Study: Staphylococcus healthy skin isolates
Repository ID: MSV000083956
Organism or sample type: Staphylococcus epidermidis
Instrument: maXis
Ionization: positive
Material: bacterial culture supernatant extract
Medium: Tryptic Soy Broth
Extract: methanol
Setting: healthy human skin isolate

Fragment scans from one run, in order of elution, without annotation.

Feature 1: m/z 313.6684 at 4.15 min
MINOR [<10%]: m/z 302.1284; 295.2245; 277.2223; 275.1358; 273.1870; 255.1268; 207.0569; 205.0737; 201.1620; 189.0430; 183.1543; 179.0655; 178.0374; 165.1243; 162.0555; 160.0485; 140.1315; 117.0744; 115.0782; 86.0964
INTERMEDIATE [10-50%]: m/z 301.1262; 274.1359; 206.0523; 200.1625; 188.0480; 178.0608
DOMINANT [>50%]: m/z 273.1323; 116.0703

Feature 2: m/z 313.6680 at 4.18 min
MINOR [<10%]: m/z 301.0866; 286.1292; 277.2076; 247.9964; 218.0745; 212.1637; 187.0644; 144.0815; 116.0429
INTERMEDIATE [10-50%]: m/z 302.1268; 301.1242; 295.2242; 280.2309; 275.1583; 274.1206; 206.0558; 201.1303; 200.1666; 197.1264; 188.0283; 185.0730; 183.1400; 178.0638; 173.1225; 160.0488; 109.0919
DOMINANT [>50%]: m/z 273.1339; 116.0716

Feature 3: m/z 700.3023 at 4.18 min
INTERMEDIATE [10-50%]: m/z 698.3507; 636.3341; 569.2755; 567.2584; 511.2525; 474.2886; 473.2924; 473.2704; 420.1171; 394.1772; 391.2011; 344.1802; 326.2185; 309.1698; 307.1060; 279.1196; 245.1119; 244.1233; 230.1551; 227.1085; 215.1415; 208.1095; 169.1373; 120.0665; 116.0689
DOMINANT [>50%]: m/z 420.1935; 230.1170; 229.1529

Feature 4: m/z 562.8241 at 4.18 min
INTERMEDIATE [10-50%]: m/z 560.2983; 455.2865; 412.1630; 405.7121; 376.1111; 366.1827; 346.1845; 345.1804; 344.1302; 343.1768; 342.1801; 313.0453; 247.1307; 245.1318; 245.1182; 230.1162; 229.1543; 227.1031; 200.1569; 200.1300; 199.1493; 199.1058; 195.1139; 195.0801; 185.1773; 171.1490; 118.0864
DOMINANT [>50%]: m/z 344.1831

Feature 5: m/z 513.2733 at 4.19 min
INTERMEDIATE [10-50%]: m/z 493.1741; 487.2506; 445.2240; 397.2597; 383.2083; 360.2038; 336.1979; 332.2007; 302.0811; 293.1668; 255.1172; 246.1170; 230.1655; 227.1064; 213.1198; 212.1109; 210.0885; 201.1354; 198.1266; 173.1296; 171.1518; 152.0704; 148.0611; 116.0674; 89.0634; 86.0971
DOMINANT [>50%]: m/z 245.1119; 229.1539

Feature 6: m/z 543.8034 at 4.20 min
MINOR [<10%]: m/z 429.7223; 420.1613; 393.1649; 392.1685; 386.1835; 365.1579; 364.1891; 358.1861; 326.2017; 313.2048; 289.1155; 270.1027; 261.1337; 255.1138; 245.1250; 241.1036; 234.1419; 229.1025; 227.1265; 219.0766; 217.1296; 215.1460; 200.1266; 183.1511; 117.0706
INTERMEDIATE [10-50%]: m/z 233.1426; 229.1545
DOMINANT [>50%]: m/z 116.0710

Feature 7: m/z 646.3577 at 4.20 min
MINOR [<10%]: m/z 644.3554; 632.3096; 494.3516; 362.1972; 348.1853; 344.1818; 338.2085; 283.0541; 264.1398; 259.1799; 229.0980; 216.1435; 203.0987; 197.1403; 187.0880; 181.1073; 148.0640; 135.9925
INTERMEDIATE [10-50%]: m/z 361.1934; 263.1378; 259.1286; 252.1530; 245.1134; 229.1539; 217.1353; 160.1112; 116.0758
DOMINANT [>50%]: m/z 360.1920

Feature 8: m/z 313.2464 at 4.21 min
MINOR [<10%]: m/z 280.1370; 154.1298
INTERMEDIATE [10-50%]: m/z 311.1625; 303.1517; 302.1454; 295.2273; 277.2170; 277.1980; 275.2024; 273.1315; 266.1050; 250.0983; 231.1192; 217.1335; 211.1541; 201.1683; 190.1730; 189.0438; 185.0714; 183.1488; 182.1181; 116.0701; 109.1043
DOMINANT [>50%]: m/z 200.1690

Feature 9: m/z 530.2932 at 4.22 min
MINOR [<10%]: m/z 528.2019; 358.2108; 284.1385; 121.0652; 86.0924
INTERMEDIATE [10-50%]: m/z 528.2963; 515.2777; 503.2463; 434.2114; 399.1573; 385.1896; 372.2164; 343.1955; 333.1291; 303.1481; 300.1517; 299.1316; 265.1620; 244.1264; 231.1624; 230.1548; 219.1424; 211.1405; 155.0827; 127.0831; 116.0722
DOMINANT [>50%]: m/z 530.3000; 229.1524

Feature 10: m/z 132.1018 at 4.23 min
INTERMEDIATE [10-50%]: m/z 86.0976
DOMINANT [>50%]: m/z 132.1050

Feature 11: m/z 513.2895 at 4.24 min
INTERMEDIATE [10-50%]: m/z 472.2708; 417.2077; 362.1104; 358.2216; 343.1804; 285.0885; 275.1089; 267.1104; 253.0844; 247.1219; 246.1470; 228.1249; 223.1599; 215.1428; 211.1426; 211.1225; 201.1611; 200.1424; 199.1427; 183.8849; 183.1241; 173.1241; 171.1557; 167.1120; 160.1160; 86.0945
DOMINANT [>50%]: m/z 245.1113; 229.1526

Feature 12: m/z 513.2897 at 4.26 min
MINOR [<10%]: m/z 465.2458; 398.2312; 377.1161; 302.1926; 296.1498; 283.1207; 227.1552; 216.1565; 212.1084; 199.1494; 171.0832; 120.0639
INTERMEDIATE [10-50%]: m/z 473.2631; 472.2852; 454.1917; 317.1241; 301.1896; 273.1862; 249.1244; 244.1273; 234.1526; 230.1585; 229.1618; 217.1358; 215.1397; 182.0817; 116.0682
DOMINANT [>50%]: m/z 245.1139

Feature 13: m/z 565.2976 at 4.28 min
INTERMEDIATE [10-50%]: m/z 455.2646; 446.1995; 440.2473; 427.2775; 345.1761; 339.2071; 326.1975; 299.1381; 247.1643; 231.1115; 230.1524; 230.0702; 229.1172; 226.1210; 222.1211; 217.1337; 199.1467; 199.1027; 195.0869; 182.0799; 172.1541; 171.1441; 118.0873
DOMINANT [>50%]: m/z 344.1823; 230.1129; 229.1560; 221.0907; 193.0966

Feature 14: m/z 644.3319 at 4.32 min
MINOR [<10%]: m/z 625.3297; 624.3295; 465.2478; 416.1835; 380.1049; 344.1708; 340.1938; 284.1086; 280.1457; 267.1396; 257.1598; 256.1113; 245.1080; 244.1336; 231.1670; 230.1581; 227.1195; 227.0902; 183.1480; 116.0746
INTERMEDIATE [10-50%]: m/z 644.3360; 493.2466; 388.1828; 380.1573; 360.1886; 283.1070; 255.1108
DOMINANT [>50%]: m/z 229.1530

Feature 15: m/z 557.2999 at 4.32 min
INTERMEDIATE [10-50%]: m/z 555.3028; 489.2282; 481.2737; 472.2659; 455.2718; 449.2187; 440.1812; 384.2350; 356.1503; 342.1562; 298.1562; 263.1394; 259.1811; 240.1244; 238.1301; 231.1277; 230.1167; 229.1454; 227.0765; 215.1403; 195.1172; 182.0835; 161.0666; 116.0696; 110.0734
DOMINANT [>50%]: m/z 360.1866; 246.1187; 245.1126

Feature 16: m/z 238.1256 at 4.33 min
MINOR [<10%]: m/z 109.1007
INTERMEDIATE [10-50%]: m/z 183.0636; 179.1057; 168.0318
DOMINANT [>50%]: m/z 238.1259

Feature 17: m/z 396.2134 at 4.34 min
MINOR [<10%]: m/z 394.1605; 354.1397; 342.2023; 326.1465; 325.0632; 317.1302; 273.1385; 266.1245; 259.1177; 259.0877; 258.0681; 211.1379; 208.1537; 207.0787; 189.0115; 188.0064; 184.0640; 183.1495; 116.0771; 116.0561; 112.0620; 110.0739; 86.0943
INTERMEDIATE [10-50%]: m/z 353.1353; 325.1419; 230.1583; 132.1047
DOMINANT [>50%]: m/z 229.1546

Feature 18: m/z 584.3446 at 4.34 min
INTERMEDIATE [10-50%]: m/z 465.2408; 453.3012; 453.2334; 452.2700; 438.2711; 437.2600; 380.1552; 370.2063; 364.1633; 345.1746; 342.1841; 338.0511; 324.1962; 303.0410; 287.1824; 285.1414; 283.1111; 255.1112; 245.0952; 244.1312; 243.1464; 229.1564; 229.1320; 215.1395; 170.1383; 118.0782; 116.0757
DOMINANT [>50%]: m/z 584.3450

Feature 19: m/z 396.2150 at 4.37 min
INTERMEDIATE [10-50%]: m/z 359.2245; 347.1866; 332.1565; 326.1480; 325.1350; 319.1669; 295.1045; 293.1143; 279.1316; 259.0507; 257.0627; 249.1545; 240.0580; 236.0827; 236.0304; 233.2031; 215.1479; 211.1537; 199.0788; 197.1856; 194.1486; 183.1530; 183.1324; 166.1112; 132.1026
DOMINANT [>50%]: m/z 353.1343; 258.0588; 229.1591

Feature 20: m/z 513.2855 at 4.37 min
INTERMEDIATE [10-50%]: m/z 473.2834; 452.7859; 429.7292; 371.1313; 360.1798; 360.1345; 350.1996; 346.1697; 331.1487; 312.1628; 306.1675; 301.1236; 295.1526; 285.1231; 259.0978; 257.1262; 255.1664; 255.1086; 247.1162; 246.1152; 236.1171; 229.1534; 215.1417; 196.0479; 174.0589; 133.0696; 86.0966
DOMINANT [>50%]: m/z 245.1133

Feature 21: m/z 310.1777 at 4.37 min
MINOR [<10%]: m/z 303.1784; 165.0964
INTERMEDIATE [10-50%]: m/z 265.1645; 264.1586; 263.1792; 249.1453; 193.1006; 192.0721; 185.1327; 150.1006; 122.1094; 116.0688; 111.0831; 101.0596; 85.0670
DOMINANT [>50%]: m/z 310.1802

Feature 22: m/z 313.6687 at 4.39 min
MINOR [<10%]: m/z 302.1368; 301.0625; 275.1344; 232.1171; 231.1287; 231.0907; 217.0750; 207.0572; 205.0757; 203.1317; 195.1183; 194.1226; 189.0387; 187.0547; 186.1035; 184.1490; 166.0735; 163.0834; 154.1570; 87.1006
INTERMEDIATE [10-50%]: m/z 301.1278; 274.1366; 211.1442; 206.0565; 188.0454; 183.1498
DOMINANT [>50%]: m/z 273.1345; 116.0717

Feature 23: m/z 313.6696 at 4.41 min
MINOR [<10%]: m/z 302.1431; 297.1646; 292.1105; 279.2204; 275.1418; 274.1241; 273.0827; 251.1829; 239.2365; 217.0654; 202.1217; 188.1050; 177.1452; 177.0147; 175.0609; 169.9980; 166.1295; 159.0622; 138.0604
INTERMEDIATE [10-50%]: m/z 301.1281; 273.1334; 231.1219; 206.0540; 205.0722; 188.0469; 117.0719; 86.1007
DOMINANT [>50%]: m/z 116.0712

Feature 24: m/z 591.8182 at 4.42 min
MINOR [<10%]: m/z 583.3333; 456.8083; 443.2482; 400.1573; 377.2039; 358.2101; 315.1492; 310.2098; 294.1279; 293.1340; 266.1347; 263.1298; 243.1303; 230.1606; 200.1441; 180.1140; 170.0622; 168.0682; 120.0742
INTERMEDIATE [10-50%]: m/z 342.1910; 326.1689; 246.1125; 245.0892; 229.1458; 116.0708; 116.0534; 85.8893
DOMINANT [>50%]: m/z 245.1185

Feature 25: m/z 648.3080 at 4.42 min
INTERMEDIATE [10-50%]: m/z 583.3278; 507.2720; 478.1919; 445.1637; 422.1790; 381.2592; 351.1600; 348.1964; 344.1721; 341.1205; 334.0514; 329.2051; 307.1360; 304.1596; 302.1625; 297.1416; 267.1327; 263.1426; 256.1908; 244.1473; 242.1489; 230.1178; 229.1569; 130.0923; 120.0807; 102.0588
DOMINANT [>50%]: m/z 648.3000; 116.0712

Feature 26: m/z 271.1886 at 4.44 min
INTERMEDIATE [10-50%]: m/z 251.0710; 231.1590; 211.1367; 211.1244; 206.1671; 119.0884
DOMINANT [>50%]: m/z 271.1873

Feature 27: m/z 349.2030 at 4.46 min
MINOR [<10%]: m/z 271.1008
INTERMEDIATE [10-50%]: m/z 349.2047; 347.1273; 333.3018; 320.9977; 313.2408; 295.2297; 284.1895; 260.1292; 259.1196; 259.0553; 251.1251; 232.1169; 231.0602; 230.1612; 229.1120; 229.0336; 217.1161; 214.9715; 211.1426; 193.0887; 193.0644; 187.1083; 181.1255; 158.0618; 116.0757
DOMINANT [>50%]: m/z 231.1258; 229.1551

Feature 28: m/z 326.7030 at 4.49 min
INTERMEDIATE [10-50%]: m/z 310.2098; 309.2091; 304.0692; 289.1002; 285.2760; 282.1978; 282.0916; 267.2667; 266.1409; 264.0656; 249.2549; 246.0319; 245.1271; 226.1118; 213.1643; 195.0235; 187.1682; 185.1382; 169.0995; 157.1725; 147.0689; 125.1005; 116.0657; 116.0493; 101.1073; 86.0989
DOMINANT [>50%]: m/z 244.1311; 185.1632

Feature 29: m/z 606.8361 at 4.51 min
MINOR [<10%]: m/z 556.3151; 555.3311; 473.2415; 341.1979; 326.1612; 247.1324; 228.0861; 209.1627; 195.0962; 167.1288
INTERMEDIATE [10-50%]: m/z 604.2903; 584.3135; 583.3302; 472.2956; 472.2494; 455.2616; 384.2215; 345.1778; 342.1813; 287.1783; 259.1797; 245.1168; 230.1097; 229.1593; 229.1178; 227.0988; 199.1087
DOMINANT [>50%]: m/z 344.1770

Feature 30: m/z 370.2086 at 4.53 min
MINOR [<10%]: m/z 341.0863; 301.0731; 281.1414; 260.1444; 258.0101; 255.1237; 231.1285; 231.0810; 229.1212; 229.0679; 224.9714; 220.1333; 217.0682; 212.1431; 211.1418; 188.0457; 186.1344; 160.0476; 86.0869
INTERMEDIATE [10-50%]: m/z 302.1362; 274.1378; 230.1552; 206.0532; 183.1483; 178.0585
DOMINANT [>50%]: m/z 301.1296; 273.1335; 229.1535
